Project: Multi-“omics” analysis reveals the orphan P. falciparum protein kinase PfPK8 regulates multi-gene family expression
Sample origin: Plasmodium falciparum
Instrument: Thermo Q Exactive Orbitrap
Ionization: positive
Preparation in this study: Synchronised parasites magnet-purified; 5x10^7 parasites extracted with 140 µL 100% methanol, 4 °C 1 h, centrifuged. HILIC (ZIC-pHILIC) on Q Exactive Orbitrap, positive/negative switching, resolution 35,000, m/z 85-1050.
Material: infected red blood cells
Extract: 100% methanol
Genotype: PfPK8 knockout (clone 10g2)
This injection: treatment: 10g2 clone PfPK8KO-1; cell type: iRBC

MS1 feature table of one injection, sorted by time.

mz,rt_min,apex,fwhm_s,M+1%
210.149,28.11,1.2e5,7,-
526.374,28.13,9.8e5,21,-
288.253,28.13,3.9e5,19,-
287.222,28.13,2.5e5,9,-
216.160,28.13,2.4e5,6,-
143.070,28.13,2.1e5,12,-
133.086,28.13,1.9e5,19,-
305.252,28.13,1.8e5,6,-
332.258,28.13,1.5e5,5,-
234.134,28.14,4.6e5,32,-
123.055,28.14,4.0e5,75,-
244.154,28.14,2.8e5,12,-
156.138,28.14,2.5e5,12,-
314.250,28.14,2.2e5,4,-
219.187,28.14,2.0e5,11,-
248.149,28.16,3.5e5,15,-
201.185,28.16,2.7e5,5,-
410.336,28.16,2.4e5,5,-
209.154,28.16,1.2e5,11,-
102.091,28.17,4.7e5,15,-
175.096,28.17,4.4e5,10,-
230.175,28.17,3.7e5,10,-
244.191,28.17,3.3e5,4,-
399.251,28.17,2.9e5,7,-
283.238,28.17,1.7e5,11,-
453.276,28.19,1.2e6,9,30
340.717,28.19,6.8e5,10,-
114.091,28.19,6.6e5,16,-
226.180,28.19,6.5e5,9,-
340.816,28.19,4.8e5,6,-
249.136,28.19,4.7e5,8,-
679.387,28.19,4.4e5,8,-
171.101,28.19,4.0e5,10,-
227.151,28.19,3.9e5,10,-
194.118,28.19,3.6e5,32,-
217.180,28.19,3.4e5,9,-
452.360,28.19,3.4e5,7,-
284.222,28.19,3.2e5,8,-
230.139,28.19,3.0e5,10,-
115.075,28.19,2.8e5,12,-
